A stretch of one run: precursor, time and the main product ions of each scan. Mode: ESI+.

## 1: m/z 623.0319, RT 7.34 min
623.032 999
540.005 874
477.986 335
558.015 263
475.989 181
393.964 169
455.983 168
413.971 119
415.966 111
541.007 97
331.944 89
351.952 65
457.979 56
289.932 51
329.948 39
290.916 37
353.948 37
478.985 36

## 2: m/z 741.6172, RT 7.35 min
741.620 999
380.309 529
439.384 165
381.304 148
116.044 95
359.026 53
440.385 41
336.315 38
346.788 31
266.243 27
427.204 26
382.299 25
70.035 25
355.056 25
739.446 24
299.051 23

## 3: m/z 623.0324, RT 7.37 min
623.032 999
540.003 804
477.985 297
558.015 260
393.964 170
475.990 170
455.982 160
541.008 107
415.966 103
413.970 97
331.944 89
351.951 65
457.978 52
289.931 52
287.935 42
291.927 37
478.983 35
395.958 34
353.944 34

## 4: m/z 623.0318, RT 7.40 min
623.032 999
540.005 790
477.986 302
558.015 252
393.963 187
475.989 178
455.983 177
413.971 120
415.967 107
331.944 103
541.008 77
351.952 69
457.979 52
289.933 44
353.947 38
478.983 37
373.958 36
329.950 35
559.019 35

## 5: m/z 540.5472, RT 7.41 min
540.547 999
538.535 143
282.271 78
200.933 68
264.252 67
311.285 39
355.065 37
537.279 37
184.868 36
356.071 28
471.477 28
256.245 22
346.782 22
299.044 21
196.082 21
386.746 19

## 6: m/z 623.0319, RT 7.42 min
623.032 999
540.005 852
477.985 319
558.015 293
475.989 214
393.965 201
455.984 163
413.971 116
415.967 110
331.944 99
541.007 92
351.950 71
457.980 56
289.932 52
290.916 46
353.947 45
373.955 43
395.960 41
291.928 40
287.936 36
333.941 36

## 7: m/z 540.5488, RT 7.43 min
540.547 999
538.531 162
200.934 128
537.287 59
264.258 44
355.065 40
282.268 39
357.061 33
184.869 32
256.253 31
223.048 30
346.782 28
299.295 28
242.833 26
90.948 26
356.064 24
311.290 23
284.996 20
225.029 20
456.901 19

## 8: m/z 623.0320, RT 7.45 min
623.032 999
540.004 787
477.986 286
558.015 256
475.990 168
393.963 167
455.982 144
415.968 97
331.943 93
413.972 91
541.006 89
351.952 67
457.979 62
289.932 59
373.956 44
290.915 40
559.017 37

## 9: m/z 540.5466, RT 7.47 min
540.549 999
538.532 139
200.937 74
264.254 50
470.474 40
355.059 39
184.871 36
311.285 25
223.049 21
537.269 20
256.253 20
282.268 20
285.282 18
341.195 18
158.945 17
471.471 16
299.297 16
306.853 14
267.982 14
357.204 14
283.246 14

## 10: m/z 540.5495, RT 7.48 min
540.548 999
538.533 151
200.936 92
184.870 53
264.254 36
470.464 28
537.281 27
256.253 26
282.269 25
357.061 24
285.997 20
299.047 19
446.800 18
299.293 17
84.051 17
90.949 17

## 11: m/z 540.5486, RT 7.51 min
540.548 999
538.535 138
200.935 100
184.869 51
537.278 51
282.269 46
299.057 37
252.863 34
356.065 32
311.284 30
357.058 26
256.249 24
281.281 18
264.251 18
287.003 18

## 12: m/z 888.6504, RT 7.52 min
888.653 999
482.359 420
104.081 320
184.056 225
429.083 127
510.387 112
511.382 107
609.277 93
544.307 91
608.266 89
355.068 87
610.262 78
518.493 76
520.523 73
431.073 70
341.008 69
140.048 69
545.319 67
611.278 67
592.272 65
521.503 64
591.263 64

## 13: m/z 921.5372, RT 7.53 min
625.223 999
627.220 311
643.235 306
626.221 225
917.688 142
918.683 141
644.222 136
903.521 110
510.394 90
593.196 86
642.228 80
645.240 78
628.227 76
921.546 72
919.691 69
646.239 67
565.196 55
905.510 54
904.523 51
226.937 49
584.211 46
873.442 42

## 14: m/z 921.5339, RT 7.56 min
625.220 999
643.238 396
627.224 343
626.219 256
628.221 200
511.396 177
645.231 170
903.518 161
917.698 145
642.224 119
593.196 104
918.695 101
644.230 85
583.200 65
921.547 62
552.274 61
565.206 58
518.487 52
585.212 44
904.528 44
918.643 43
594.198 41

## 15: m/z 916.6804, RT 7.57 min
916.685 999
625.219 526
510.388 487
104.080 338
643.232 244
184.055 206
898.666 135
572.344 114
626.222 112
551.261 85
642.228 85
511.392 83
583.195 81
593.200 81
492.375 78
552.262 78
913.442 77
548.534 74
433.311 71
899.651 58
350.029 56
504.651 56

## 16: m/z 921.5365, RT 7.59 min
625.219 999
627.220 602
643.228 490
626.226 402
644.235 348
917.687 179
903.515 164
645.233 156
642.224 146
921.536 120
918.690 110
904.516 98
628.217 96
104.080 95
593.185 94
551.265 91
105.085 70
565.201 70
624.214 65
905.513 61
184.056 60
646.250 60

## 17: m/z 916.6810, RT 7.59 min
916.681 999
625.220 476
510.393 389
104.079 197
643.232 172
184.053 142
511.401 117
548.533 117
898.669 87
626.225 73
642.216 71
551.262 61
573.349 61
200.938 56
549.207 52
572.356 48
241.232 46
426.735 43
644.254 42
572.325 41
904.533 41

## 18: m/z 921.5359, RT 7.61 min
625.220 999
626.222 420
643.235 406
627.216 312
644.226 204
645.227 204
917.676 182
921.539 175
628.215 148
184.054 99
642.221 98
903.547 97
904.530 93
104.079 84
593.193 82
918.687 81
510.380 74
158.944 73
511.383 69
646.226 64
582.206 64
518.491 60

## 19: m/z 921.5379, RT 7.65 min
625.221 999
626.224 392
643.235 367
627.222 293
645.236 200
644.232 163
918.695 161
917.688 120
642.225 117
921.536 109
628.221 80
510.384 79
583.209 69
904.538 61
905.510 59
511.390 57
518.488 56
565.194 54
553.271 53
646.236 51
537.211 46
105.085 46

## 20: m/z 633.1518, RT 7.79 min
633.151 999
184.871 84
284.803 67
329.233 50
346.784 37
225.034 35
226.935 33
295.164 31
393.194 31

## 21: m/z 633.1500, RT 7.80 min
633.150 999
357.063 23
300.052 15
384.237 14
631.570 13
295.861 12
184.867 11
606.934 9
233.064 9

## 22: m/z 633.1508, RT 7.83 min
633.151 999
357.062 27
225.047 20
355.065 19
223.050 17
284.796 14
184.871 12
283.039 11
207.014 11
301.043 11
185.871 8
200.934 8
158.942 8
224.013 7
286.994 7
226.045 7
73.016 7
631.416 6

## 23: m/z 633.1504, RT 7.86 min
633.150 999
184.868 115
294.850 71
498.207 55
284.802 52
362.841 51
301.044 46
631.553 40
226.934 38
149.023 34

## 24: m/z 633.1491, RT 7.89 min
633.149 999
184.872 98
357.068 66
284.799 50
446.707 46
316.993 42
347.781 42
630.579 41
147.088 41
90.947 40
158.945 36

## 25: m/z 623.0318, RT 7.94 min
623.032 999
540.004 812
477.985 295
558.015 272
475.990 192
455.983 185
393.964 179
413.972 111
331.944 90
415.966 89
541.006 76
351.951 64
289.931 59
457.980 49
373.957 42
291.928 36
269.924 35
329.949 35

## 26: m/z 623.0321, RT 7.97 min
623.033 999
540.004 798
477.986 292
558.015 266
393.964 174
475.990 162
455.983 150
415.967 131
413.971 114
541.007 90
331.945 89
351.952 67
289.930 53
457.978 45
269.924 37

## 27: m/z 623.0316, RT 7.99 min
623.032 999
540.004 845
477.985 318
558.016 283
475.990 193
393.964 186
455.982 170
413.971 114
415.966 111
331.944 104
541.007 99
289.931 58
351.951 55
457.980 53
353.947 45
478.982 39
373.956 37
290.915 37

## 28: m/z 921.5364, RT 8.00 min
625.222 999
643.234 388
627.219 366
626.224 365
645.230 155
644.234 154
628.220 107
921.540 103
903.524 103
904.513 70
583.206 65
593.199 65
642.225 59
905.527 48
646.232 42

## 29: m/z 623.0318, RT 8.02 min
623.031 999
540.004 853
477.986 333
558.015 289
393.963 201
475.990 179
455.982 159
331.943 106
415.966 103
541.007 98
413.971 96
351.952 75
457.979 57
289.932 53
395.962 49
353.947 39
269.923 38
478.978 37
559.019 37
287.936 37

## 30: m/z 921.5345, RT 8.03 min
625.220 999
643.231 478
626.225 447
627.224 333
644.232 169
921.533 139
903.525 131
642.221 107
645.235 106
628.223 94
646.234 72
917.687 70
905.526 70
593.198 60
583.205 57
565.204 47
918.693 45
904.525 40

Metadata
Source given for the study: Rivulariaceae
Instrument: maXis
Run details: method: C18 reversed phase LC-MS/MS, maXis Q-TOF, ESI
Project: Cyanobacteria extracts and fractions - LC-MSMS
